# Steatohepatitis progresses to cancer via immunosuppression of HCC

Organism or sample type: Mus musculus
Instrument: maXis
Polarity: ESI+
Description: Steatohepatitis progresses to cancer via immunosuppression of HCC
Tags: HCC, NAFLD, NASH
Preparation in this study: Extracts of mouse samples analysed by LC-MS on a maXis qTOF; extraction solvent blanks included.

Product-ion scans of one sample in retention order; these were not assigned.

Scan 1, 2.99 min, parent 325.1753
126.0907: 100
137.0612: 21
164.0723: 20
182.0806: 42
200.0958: 21
201.1317: 16
249.1777: 18
278.1428: 23
323.1986: 89
325.1721: 72

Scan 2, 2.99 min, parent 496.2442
86.0933: 8
102.0556: 4
116.0691: 8
120.0775: 4
149.0565: 6
216.0953: 5
408.1466: 15
493.2319: 5
494.2528: 9
496.2421: 100

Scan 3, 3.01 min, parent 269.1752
84.0791: 89
150.0590: 75
163.1131: 89
187.1574: 96
199.1201: 93
205.1575: 71
216.1481: 100
222.1120: 76
233.1543: 71
255.1359: 89

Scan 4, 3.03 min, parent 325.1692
84.0791: 56
120.0772: 50
126.0909: 66
131.0835: 70
136.0698: 48
309.0740: 84
313.1269: 62
323.1164: 70
323.1637: 48
323.2053: 100

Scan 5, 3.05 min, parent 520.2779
86.0938: 8
206.1163: 31
207.1218: 7
220.1352: 9
277.1913: 8
425.2447: 27
426.2541: 7
517.2528: 11
518.2827: 7
520.2761: 100

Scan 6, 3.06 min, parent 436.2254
86.0943: 11
146.0349: 8
147.0433: 8
249.1164: 10
291.0668: 14
348.1225: 25
419.1958: 8
434.2069: 8
434.2396: 10
436.2221: 100

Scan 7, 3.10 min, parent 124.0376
79.0356: 10
90.9430: 5
105.0304: 6
113.9587: 14
124.0379: 100

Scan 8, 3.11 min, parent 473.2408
114.1002: 12
120.0787: 5
223.0761: 7
255.1014: 16
297.1137: 9
315.1189: 5
414.1873: 9
456.2186: 5
471.2390: 12
473.2391: 100

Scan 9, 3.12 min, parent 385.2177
86.0924: 26
116.0686: 16
129.1019: 12
299.0946: 12
314.1184: 11
319.1927: 11
341.1031: 11
365.1930: 11
383.2004: 42
385.2217: 100

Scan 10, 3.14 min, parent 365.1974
120.0796: 29
159.0942: 27
193.1030: 20
205.0960: 21
221.1499: 21
234.0960: 100
309.1995: 21
347.1740: 25
354.1826: 24
363.1819: 26

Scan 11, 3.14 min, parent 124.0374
97.0619: 5
99.9453: 6
113.9612: 7
124.0382: 100

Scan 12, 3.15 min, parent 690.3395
136.0726: 15
213.1255: 100
248.0911: 15
329.1268: 17
347.1346: 13
460.2040: 12
672.3314: 38
687.3602: 36
688.2662: 20
690.3344: 96

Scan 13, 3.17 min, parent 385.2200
116.0681: 17
119.0604: 9
153.0906: 10
201.1223: 12
283.0649: 12
347.1532: 11
365.1961: 14
383.1671: 12
383.2150: 18
385.2201: 100

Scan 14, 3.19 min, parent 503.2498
84.0780: 12
86.0947: 13
114.0994: 12
255.0664: 13
327.1202: 14
345.1307: 20
488.2728: 11
500.2710: 17
501.2520: 19
503.2484: 100

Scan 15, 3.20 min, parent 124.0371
80.0429: 10
84.9581: 6
99.9396: 4
115.0077: 5
117.9565: 3
124.0377: 100

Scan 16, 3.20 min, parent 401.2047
120.0792: 31
121.0622: 25
220.1327: 25
253.1541: 38
295.1509: 31
399.1208: 30
399.2134: 33
399.2457: 23
399.3134: 42
401.2043: 100

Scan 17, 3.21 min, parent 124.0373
80.0502: 17
124.0374: 100

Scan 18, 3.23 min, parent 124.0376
90.9464: 7
113.9620: 10
124.0381: 100

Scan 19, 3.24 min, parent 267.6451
86.0977: 17
133.0287: 17
143.0739: 16
156.0770: 100
231.1433: 21
236.1578: 21
244.1566: 24
245.1507: 21
259.1478: 20
266.0946: 23

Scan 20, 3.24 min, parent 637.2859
311.1390: 49
337.1219: 47
452.2121: 83
478.1971: 51
619.2799: 57
634.2668: 36
635.2515: 40
635.3334: 41
635.3876: 64
637.2954: 100

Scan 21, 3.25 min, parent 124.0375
91.9387: 7
124.0372: 100

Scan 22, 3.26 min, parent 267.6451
84.0787: 48
110.0679: 46
151.1104: 51
156.0761: 100
173.0973: 49
191.0687: 51
193.1362: 43
207.1487: 53
246.1582: 50
257.0970: 57

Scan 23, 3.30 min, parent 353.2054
134.0901: 27
139.0496: 32
195.1034: 26
208.0244: 36
286.1163: 28
322.1540: 26
333.1836: 27
335.2671: 28
351.2137: 37
353.2003: 100

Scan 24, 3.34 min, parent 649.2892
281.1177: 26
336.1093: 29
368.1372: 35
369.1440: 61
370.1504: 28
371.0604: 17
508.2044: 40
510.2247: 19
646.3394: 18
649.2849: 100

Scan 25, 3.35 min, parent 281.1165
108.0600: 17
138.0675: 17
161.0572: 17
163.0696: 21
198.0430: 19
214.0971: 19
259.1037: 17
261.0424: 24
263.1124: 28
281.1201: 100

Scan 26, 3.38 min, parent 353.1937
116.0699: 43
134.0940: 23
197.1222: 22
271.1682: 32
303.1385: 31
317.1813: 24
334.2135: 29
335.1837: 100
342.1627: 25
351.2279: 95

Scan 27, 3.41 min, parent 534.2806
86.0944: 9
120.0789: 6
156.0754: 13
184.0725: 6
207.0898: 6
488.2721: 8
531.2340: 7
531.2791: 5
532.2640: 10
534.2823: 100

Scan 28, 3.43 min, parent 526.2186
325.1143: 21
353.1138: 53
354.1042: 19
494.1943: 84
495.1839: 17
523.2277: 17
523.2676: 27
524.2573: 22
524.2914: 24
526.2128: 100

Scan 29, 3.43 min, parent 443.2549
86.0946: 22
110.0701: 13
206.1185: 51
277.1877: 15
278.1740: 27
285.1791: 13
295.2029: 31
441.2094: 26
441.2703: 17
443.2538: 100

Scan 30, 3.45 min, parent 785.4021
132.0826: 65
213.1236: 16
288.1375: 22
387.2055: 70
529.2959: 17
545.2889: 12
573.2767: 32
574.2844: 20
670.3331: 13
785.4088: 100
